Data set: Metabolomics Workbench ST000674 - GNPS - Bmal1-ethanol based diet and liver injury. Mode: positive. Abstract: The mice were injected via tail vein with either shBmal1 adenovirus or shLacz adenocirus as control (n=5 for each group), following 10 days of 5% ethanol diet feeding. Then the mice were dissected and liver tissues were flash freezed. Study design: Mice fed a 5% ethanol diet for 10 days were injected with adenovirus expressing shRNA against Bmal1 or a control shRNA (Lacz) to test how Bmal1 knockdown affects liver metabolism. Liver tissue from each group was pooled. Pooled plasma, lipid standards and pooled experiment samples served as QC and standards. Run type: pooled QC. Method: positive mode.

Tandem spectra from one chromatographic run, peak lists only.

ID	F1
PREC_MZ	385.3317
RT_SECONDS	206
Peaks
59.065|6
88.113|2
95.087|5
101.057|1
101.111|1
109.104|1
324.327|11
367.325|3
368.361|11
385.331|100
$$$$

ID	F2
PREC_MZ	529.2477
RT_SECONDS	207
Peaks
113.096|37
361.089|7
417.040|5
417.169|7
529.250|100
$$$$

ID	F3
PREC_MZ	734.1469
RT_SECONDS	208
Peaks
557.176|3
594.168|9
616.174|100
617.182|4
638.154|35
656.172|4
674.197|3
674.227|11
734.149|22
$$$$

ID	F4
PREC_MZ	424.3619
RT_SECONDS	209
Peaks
88.117|7
89.058|16
123.118|6
133.085|16
133.094|5
151.096|11
239.145|75
364.213|30
407.258|6
407.343|82
424.357|100
$$$$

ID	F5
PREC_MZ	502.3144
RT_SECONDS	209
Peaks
88.079|2
88.112|24
112.090|2
119.087|15
133.066|5
157.103|2
185.132|10
323.224|4
335.203|3
361.277|13
442.298|5
485.266|5
502.309|100
$$$$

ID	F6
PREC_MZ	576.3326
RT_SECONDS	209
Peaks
119.087|26
133.065|7
135.082|2
235.144|2
263.127|9
277.101|2
397.202|13
411.179|3
516.309|3
517.302|4
517.340|4
531.271|100
559.299|3
559.365|3
559.408|4
576.325|80
$$$$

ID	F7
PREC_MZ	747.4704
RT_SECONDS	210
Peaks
276.097|20
405.308|14
506.179|16
506.202|16
562.242|11
614.183|84
616.147|86
616.194|29
618.306|41
618.326|44
655.119|18
674.367|12
674.394|18
747.478|100
$$$$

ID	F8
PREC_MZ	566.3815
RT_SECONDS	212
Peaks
119.087|11
133.069|5
165.093|2
177.094|7
178.085|2
253.184|11
387.263|7
444.386|9
507.247|4
513.174|4
521.324|9
548.375|86
548.428|4
549.351|7
549.377|3
566.376|100
$$$$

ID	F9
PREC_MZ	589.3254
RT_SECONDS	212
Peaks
59.063|12
413.264|1
459.290|6
531.265|1
589.325|100
$$$$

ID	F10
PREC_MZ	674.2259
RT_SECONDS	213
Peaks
555.170|4
614.179|100
616.177|26
638.146|4
674.229|11
$$$$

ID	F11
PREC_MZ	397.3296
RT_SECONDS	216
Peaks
59.062|3
83.084|1
88.080|2
88.115|10
95.087|2
100.115|1
118.118|1
155.031|6
173.045|12
235.073|1
253.101|3
256.964|3
285.170|4
323.212|3
323.223|3
323.242|2
337.203|2
337.248|7
361.315|3
380.295|6
397.332|100
$$$$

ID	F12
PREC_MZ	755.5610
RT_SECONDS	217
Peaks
102.132|4
126.020|5
184.067|3
337.249|12
355.258|7
365.119|2
365.134|10
397.293|30
413.263|12
462.253|3
462.271|17
480.277|100
498.283|37
660.147|5
720.518|8
738.538|59
$$$$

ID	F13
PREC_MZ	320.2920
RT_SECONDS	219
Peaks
98.978|8
102.132|3
140.000|3
200.055|3
200.072|5
219.055|2
237.136|2
243.122|5
285.230|2
320.295|100
$$$$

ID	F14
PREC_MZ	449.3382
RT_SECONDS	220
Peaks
59.063|52
389.324|4
391.334|3
449.333|100
$$$$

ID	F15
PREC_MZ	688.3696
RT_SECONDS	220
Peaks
105.069|12
149.022|7
269.133|3
285.177|9
298.306|3
341.309|27
355.077|10
431.239|53
503.305|8
549.267|16
551.267|13
551.293|52
557.163|9
616.152|9
616.177|69
626.141|5
671.345|82
688.363|100
$$$$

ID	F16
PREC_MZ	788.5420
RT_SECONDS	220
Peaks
124.994|1
184.072|13
313.272|1
615.474|1
616.167|1
617.180|1
629.466|1
631.326|1
647.493|2
770.489|1
770.527|2
788.537|100
$$$$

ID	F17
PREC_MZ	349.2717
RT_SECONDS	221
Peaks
266.113|1
271.943|2
286.892|3
296.914|1
314.929|5
331.948|1
349.272|100
$$$$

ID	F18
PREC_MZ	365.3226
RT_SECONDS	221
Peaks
99.067|1
159.121|2
180.079|2
264.130|2
347.304|1
365.325|100
$$$$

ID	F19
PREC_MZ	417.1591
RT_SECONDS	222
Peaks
57.073|2
147.023|1
147.114|12
223.058|14
229.001|11
279.116|8
361.093|18
417.164|100
$$$$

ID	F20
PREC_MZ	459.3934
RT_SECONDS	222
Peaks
59.064|52
133.102|3
159.117|3
227.177|2
323.234|3
338.971|3
339.239|5
383.328|6
398.306|1
401.341|23
401.362|7
403.228|9
441.388|3
442.338|2
459.394|100
$$$$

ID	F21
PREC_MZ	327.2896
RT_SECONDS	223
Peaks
69.073|9
77.039|4
80.982|12
88.117|10
98.986|92
102.092|5
151.051|10
152.052|10
152.065|22
153.071|30
168.054|3
174.993|95
204.945|12
215.020|73
229.094|16
233.029|6
251.005|100
251.054|4
309.279|9
310.173|19
$$$$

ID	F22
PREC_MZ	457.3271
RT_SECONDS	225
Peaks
88.115|2
155.025|2
173.043|3
256.966|2
285.165|3
289.097|3
289.118|1
323.224|7
345.161|10
345.952|2
359.960|1
397.295|22
401.224|23
422.100|2
457.329|100
$$$$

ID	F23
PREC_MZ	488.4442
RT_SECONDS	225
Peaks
74.100|13
88.076|2
88.113|100
89.058|3
97.075|6
189.167|6
439.352|13
445.307|33
453.311|8
453.355|19
488.444|59
$$$$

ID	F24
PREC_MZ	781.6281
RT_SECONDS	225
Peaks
184.074|9
185.079|4
339.280|3
381.275|7
381.298|100
391.308|4
397.294|5
413.270|4
464.278|5
465.236|4
598.481|14
598.501|6
622.481|7
640.477|3
640.499|14
721.218|9
722.475|19
763.522|5
764.415|4
764.538|5
764.576|4
781.625|36
$$$$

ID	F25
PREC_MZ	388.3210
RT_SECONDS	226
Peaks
88.114|9
89.062|5
101.062|8
111.045|18
129.054|44
133.084|5
143.082|5
147.062|13
177.109|6
184.074|3
241.180|12
259.187|33
327.200|6
328.074|18
353.174|18
371.105|6
371.180|8
371.223|59
371.249|8
371.293|4
371.317|100
388.317|74
$$$$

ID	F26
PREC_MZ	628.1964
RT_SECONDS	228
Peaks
73.049|2
207.032|7
223.062|28
241.074|3
266.999|19
281.050|21
297.081|7
341.018|18
355.070|94
371.100|100
389.114|2
429.088|17
445.120|26
593.153|6
611.170|5
628.192|62
$$$$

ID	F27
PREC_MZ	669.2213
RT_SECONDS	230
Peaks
59.064|17
486.157|1
616.174|11
633.174|10
639.158|4
652.151|1
669.222|100
$$$$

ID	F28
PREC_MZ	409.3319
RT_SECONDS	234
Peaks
57.071|6
71.089|6
109.061|3
149.023|100
150.027|42
153.086|2
167.030|18
167.050|2
279.166|7
280.161|14
392.290|71
409.326|31
$$$$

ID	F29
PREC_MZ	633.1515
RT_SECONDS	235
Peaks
498.148|31
499.159|2
501.124|6
542.150|2
555.122|3
555.151|8
556.144|5
556.171|2
557.171|7
560.150|7
571.163|5
571.188|24
573.144|3
598.157|4
615.176|12
616.174|100
618.175|3
$$$$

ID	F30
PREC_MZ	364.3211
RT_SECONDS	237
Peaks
57.072|11
88.115|9
139.079|3
305.131|4
329.252|17
347.177|36
364.320|100
$$$$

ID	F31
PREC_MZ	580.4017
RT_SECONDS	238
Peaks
88.115|6
119.083|15
207.031|5
267.208|3
399.138|10
412.132|6
422.123|14
425.103|3
440.123|23
473.176|2
484.097|9
484.125|14
563.370|29
580.401|100
$$$$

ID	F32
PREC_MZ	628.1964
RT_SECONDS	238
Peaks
73.047|6
149.046|3
171.076|3
207.036|5
221.075|5
223.063|14
241.076|3
266.996|16
281.051|22
297.077|10
341.017|19
355.069|94
371.101|100
389.110|3
429.085|25
445.116|18
445.145|3
593.144|5
593.173|11
611.186|5
611.296|3
628.195|60
$$$$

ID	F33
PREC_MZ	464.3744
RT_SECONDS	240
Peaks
74.099|53
86.101|3
207.032|4
266.996|9
281.052|6
355.070|15
447.346|12
447.388|2
464.375|100
$$$$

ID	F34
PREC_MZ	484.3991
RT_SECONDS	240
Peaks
88.115|33
95.049|26
101.061|7
137.059|25
364.252|13
383.318|55
407.351|77
425.087|58
425.104|100
443.337|66
466.339|15
$$$$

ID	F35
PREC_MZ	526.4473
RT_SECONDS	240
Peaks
59.065|2
88.076|2
88.113|80
103.037|8
133.095|4
142.024|3
147.057|3
177.118|3
184.066|8
185.075|3
283.169|4
327.202|13
341.178|18
341.194|6
341.306|4
365.146|3
385.276|28
473.430|3
491.114|5
491.343|3
508.377|4
526.441|100
$$$$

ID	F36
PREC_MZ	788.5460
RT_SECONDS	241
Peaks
124.999|1
184.073|12
397.290|1
398.300|1
605.384|1
647.502|1
770.531|2
786.005|1
788.538|100
$$$$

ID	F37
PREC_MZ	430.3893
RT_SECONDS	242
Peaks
98.096|1
102.130|1
156.137|4
174.147|10
297.278|15
395.320|2
412.385|2
413.199|1
413.326|1
413.373|1
430.387|100
$$$$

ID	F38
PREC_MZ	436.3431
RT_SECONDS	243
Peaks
113.132|5
149.023|67
167.033|14
261.151|3
279.156|14
391.282|69
436.338|100
$$$$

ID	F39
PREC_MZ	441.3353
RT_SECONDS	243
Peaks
119.093|1
227.184|1
321.204|11
321.218|6
321.225|3
383.310|6
423.315|2
424.239|2
424.348|1
441.333|100
$$$$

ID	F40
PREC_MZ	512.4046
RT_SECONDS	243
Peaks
89.061|10
97.104|1
133.084|7
142.026|2
177.108|8
189.094|6
217.070|3
277.177|5
319.226|4
327.199|30
335.338|3
351.255|1
381.331|2
393.226|1
417.315|1
435.326|2
435.351|17
452.387|9
477.360|21
495.348|3
495.379|36
512.410|100
$$$$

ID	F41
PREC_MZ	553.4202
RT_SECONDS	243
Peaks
120.092|7
479.327|41
493.235|27
535.379|100
536.338|57
$$$$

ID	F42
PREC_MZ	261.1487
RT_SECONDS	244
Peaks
88.112|15
98.978|100
99.977|16
99.987|16
140.002|56
159.029|39
159.998|10
160.037|87
201.061|89
202.130|11
261.148|25
$$$$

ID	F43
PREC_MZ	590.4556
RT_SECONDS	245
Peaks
149.075|8
267.263|5
338.305|19
415.336|100
457.086|5
483.078|2
527.390|42
530.116|42
531.277|3
545.400|34
545.420|8
573.332|3
590.451|56
$$$$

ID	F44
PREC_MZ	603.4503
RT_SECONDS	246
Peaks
59.063|6
296.291|2
324.206|1
338.312|7
415.339|24
428.332|2
527.368|2
527.377|3
527.399|3
545.383|2
603.454|100
$$$$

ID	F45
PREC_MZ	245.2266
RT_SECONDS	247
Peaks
59.064|6
67.054|2
142.080|8
175.146|13
203.085|30
203.138|32
209.165|10
227.181|4
228.122|14
245.229|100
$$$$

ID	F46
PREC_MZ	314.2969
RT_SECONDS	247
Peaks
81.069|8
91.058|34
92.060|20
101.038|3
149.023|66
150.028|33
170.052|4
170.081|11
206.094|42
226.144|25
247.236|9
261.223|22
265.245|7
268.149|27
272.214|14
279.170|14
279.226|19
281.048|7
297.162|24
297.247|24
297.274|36
314.298|100
$$$$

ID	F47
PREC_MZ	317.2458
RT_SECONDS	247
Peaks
128.955|3
197.094|2
255.114|4
256.966|17
257.065|7
257.256|2
299.153|4
317.249|100
$$$$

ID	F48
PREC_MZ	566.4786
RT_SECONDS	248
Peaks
88.113|41
123.117|2
135.118|3
147.116|2
149.137|2
161.130|2
175.143|3
177.094|2
179.177|2
205.185|2
257.225|3
259.251|2
293.205|2
369.350|80
419.345|3
461.376|2
479.369|6
531.405|3
548.378|13
549.396|2
566.475|100
$$$$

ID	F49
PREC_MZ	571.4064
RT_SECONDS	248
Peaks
149.074|5
293.281|4
322.312|4
347.291|3
364.322|20
413.266|3
441.349|100
553.402|52
$$$$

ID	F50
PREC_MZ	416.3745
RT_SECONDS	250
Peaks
59.064|13
60.071|3
60.076|4
88.112|20
95.049|3
119.091|5
120.090|3
135.079|3
199.073|4
371.313|20
399.251|62
399.317|4
399.330|8
416.377|100
$$$$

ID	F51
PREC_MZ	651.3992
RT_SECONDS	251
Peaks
261.114|4
427.207|1
478.050|1
492.189|2
509.258|1
540.072|2
578.261|2
589.223|3
591.224|2
591.257|1
591.277|1
591.390|3
593.410|3
615.164|9
615.423|30
618.180|4
634.316|15
634.515|3
651.395|100
$$$$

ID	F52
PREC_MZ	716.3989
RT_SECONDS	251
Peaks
119.084|33
133.065|10
285.175|6
411.201|21
421.201|9
431.223|14
497.202|24
497.218|18
557.456|11
563.279|21
565.301|66
616.144|8
616.171|10
616.221|8
617.153|6
617.168|13
617.204|22
656.122|29
698.476|12
699.353|31
699.378|100
716.403|59
$$$$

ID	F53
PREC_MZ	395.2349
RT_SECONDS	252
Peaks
395.235|100
395.275|2
395.304|50
395.324|11
$$$$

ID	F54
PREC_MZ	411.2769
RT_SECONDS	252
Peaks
282.158|6
351.258|100
411.279|7
$$$$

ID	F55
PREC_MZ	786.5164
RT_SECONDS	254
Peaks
59.064|4
184.073|16
335.258|7
337.274|8
339.293|1
429.245|1
616.161|1
645.472|1
751.483|1
768.543|1
768.568|2
769.501|2
786.517|100
$$$$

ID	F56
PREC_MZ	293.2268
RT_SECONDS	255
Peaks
84.087|8
102.125|6
102.130|11
145.101|5
149.026|5
167.086|16
183.121|6
211.149|6
223.149|9
233.064|6
251.172|5
251.188|3
293.226|100
$$$$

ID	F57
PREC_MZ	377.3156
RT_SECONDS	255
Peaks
98.974|6
170.101|3
177.118|4
195.115|3
196.915|3
256.965|100
256.981|16
274.972|5
317.010|9
317.026|13
342.307|14
$$$$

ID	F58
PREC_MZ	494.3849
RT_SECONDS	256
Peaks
102.126|4
115.054|4
135.080|100
153.094|8
417.332|25
417.348|6
459.349|8
477.348|3
477.372|16
$$$$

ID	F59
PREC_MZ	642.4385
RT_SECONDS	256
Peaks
117.075|2
119.088|25
135.079|3
211.207|25
339.259|3
357.263|54
453.356|6
467.376|4
473.324|39
491.339|50
494.290|4
505.305|4
625.149|2
625.413|70
642.446|100
$$$$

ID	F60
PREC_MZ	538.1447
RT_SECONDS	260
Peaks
142.026|3
191.006|2
207.030|61
223.063|100
225.046|5
265.016|7
281.052|100
297.087|10
299.061|20
341.021|2
397.385|8
415.033|7
503.109|4
521.092|3
521.118|34
538.141|35
$$$$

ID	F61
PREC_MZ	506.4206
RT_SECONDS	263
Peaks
88.117|5
151.078|5
165.092|11
175.074|5
177.049|3
187.125|2
191.096|2
203.109|3
321.028|3
377.089|4
427.349|6
433.163|4
443.347|25
446.202|2
453.245|2
461.366|5
465.183|3
470.294|3
471.236|4
488.412|54
489.214|7
506.419|100
$$$$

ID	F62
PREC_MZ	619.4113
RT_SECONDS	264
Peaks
271.211|1
277.094|1
386.266|1
489.358|1
501.156|1
507.170|2
545.327|1
558.164|1
560.173|7
563.229|1
601.390|2
619.411|100
$$$$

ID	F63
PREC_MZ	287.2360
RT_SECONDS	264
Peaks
100.041|3
117.072|7
128.068|2
133.101|5
143.079|13
145.098|15
156.092|2
157.100|7
159.115|2
166.986|7
171.121|13
175.150|18
203.143|20
213.158|12
217.157|8
245.153|10
269.228|24
287.234|100
$$$$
